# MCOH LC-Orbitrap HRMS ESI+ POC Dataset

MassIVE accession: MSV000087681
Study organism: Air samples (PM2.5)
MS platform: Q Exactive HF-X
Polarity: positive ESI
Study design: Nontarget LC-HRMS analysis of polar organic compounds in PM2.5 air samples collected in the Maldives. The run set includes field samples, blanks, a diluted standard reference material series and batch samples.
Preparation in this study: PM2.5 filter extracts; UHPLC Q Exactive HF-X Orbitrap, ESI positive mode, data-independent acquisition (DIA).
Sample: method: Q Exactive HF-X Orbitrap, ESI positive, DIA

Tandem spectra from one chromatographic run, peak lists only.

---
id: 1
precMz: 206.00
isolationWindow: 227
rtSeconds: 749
mz_array: [55.0546, 59.0607, 65.0388, 67.0545, 79.0592, 81.0774, 83.0932, 91.0596, 95.0536, 95.0900, 98.9877, 100.1156, 121.1014, 128.1436]
intensity_array: [2291, 786, 878, 770, 876, 978, 1006, 1902, 1061, 908, 3806, 10000, 779, 1243]

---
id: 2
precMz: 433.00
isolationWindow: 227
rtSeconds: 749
mz_array: [55.0546, 82.0727, 83.0568, 83.0932, 91.0596, 98.9877, 100.0793, 100.1156, 111.0443, 174.9925, 182.1543, 210.1492, 227.1757, 343.3070]
intensity_array: [8887, 1042, 992, 2659, 569, 10000, 999, 8169, 1228, 631, 1632, 1719, 936, 714]

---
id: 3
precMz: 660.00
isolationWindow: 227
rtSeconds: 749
mz_array: [55.0546, 69.0337, 83.0932, 100.1156, 101.1179, 111.0442, 128.0708, 139.0868, 182.1542, 209.1651, 210.1491, 619.4799, 620.4829, 641.4620]
intensity_array: [1151, 1635, 1605, 10000, 651, 1338, 1135, 748, 4934, 1943, 3157, 1700, 699, 763]

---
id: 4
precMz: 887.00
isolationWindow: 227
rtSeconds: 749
mz_array: [80.9554, 89.0660, 96.9254, 100.1157, 112.8960, 114.8934, 128.1437, 128.9538, 144.9278, 164.9210, 193.0501, 209.1654, 210.1494, 216.2328]
intensity_array: [3337, 3955, 5244, 2556, 7539, 3325, 1957, 10000, 3152, 4731, 1931, 4131, 6001, 6792]

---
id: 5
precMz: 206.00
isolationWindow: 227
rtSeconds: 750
mz_array: [55.0546, 59.0607, 65.0388, 67.0545, 79.0592, 81.0774, 83.0932, 91.0596, 95.0536, 95.0900, 98.9877, 100.1156, 121.1014, 128.1436]
intensity_array: [2191, 721, 896, 874, 845, 931, 1128, 1719, 910, 970, 3613, 10000, 819, 1080]

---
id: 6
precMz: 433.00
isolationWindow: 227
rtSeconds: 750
mz_array: [55.0546, 82.0727, 83.0568, 83.0932, 98.9877, 100.0793, 100.1156, 111.0443, 174.9924, 182.1543, 210.1492, 213.1784, 227.1757, 343.3070]
intensity_array: [10000, 1221, 1086, 2542, 9932, 1097, 8447, 1458, 640, 1749, 2122, 660, 1057, 894]

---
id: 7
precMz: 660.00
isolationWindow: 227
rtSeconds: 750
mz_array: [55.0546, 69.0337, 83.0932, 100.1156, 101.1179, 111.0443, 128.0708, 139.0869, 182.1543, 209.1652, 210.1492, 619.4802, 620.4833, 641.4622]
intensity_array: [1272, 1708, 1504, 10000, 714, 1235, 1187, 739, 4963, 1948, 3091, 1753, 757, 734]

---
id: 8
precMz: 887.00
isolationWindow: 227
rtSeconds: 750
mz_array: [80.9554, 87.0502, 89.0660, 96.9254, 100.1158, 112.8960, 114.8934, 128.1437, 128.9538, 144.9278, 164.9210, 209.1655, 210.1494, 216.2328]
intensity_array: [3423, 2285, 4302, 5103, 3186, 8291, 3325, 2189, 10000, 2874, 4570, 4377, 6343, 7744]

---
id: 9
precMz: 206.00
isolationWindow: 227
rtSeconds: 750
mz_array: [55.0546, 59.0608, 65.0389, 67.0545, 79.0592, 81.0774, 83.0932, 91.0597, 95.0536, 95.0900, 98.9878, 100.1157, 121.1014, 128.1436]
intensity_array: [2329, 757, 734, 767, 790, 937, 1016, 1595, 892, 841, 3340, 10000, 811, 890]

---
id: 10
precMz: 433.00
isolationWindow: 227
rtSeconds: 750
mz_array: [55.0546, 82.0727, 83.0568, 83.0932, 91.0596, 98.9877, 100.0793, 100.1157, 111.0443, 174.9924, 182.1544, 210.1493, 227.1757, 343.3073]
intensity_array: [9814, 1276, 1046, 2693, 622, 10000, 1099, 8364, 1337, 625, 1826, 2310, 1238, 1015]

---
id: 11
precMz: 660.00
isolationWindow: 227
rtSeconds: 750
mz_array: [55.0546, 69.0337, 83.0932, 100.1156, 101.1179, 111.0442, 128.0708, 139.0868, 182.1543, 209.1652, 210.1492, 619.4802, 620.4835, 641.4620]
intensity_array: [1176, 1642, 1432, 10000, 617, 1311, 1180, 718, 4954, 2054, 3154, 1771, 745, 760]

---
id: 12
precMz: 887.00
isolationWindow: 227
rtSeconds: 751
mz_array: [80.9555, 87.0502, 89.0660, 96.9254, 100.1157, 112.8960, 114.8934, 128.9538, 144.9279, 164.9211, 193.0501, 209.1654, 210.1494, 216.2329]
intensity_array: [3428, 2018, 4541, 5576, 3076, 8003, 3540, 10000, 3203, 4524, 2057, 4312, 6216, 6309]
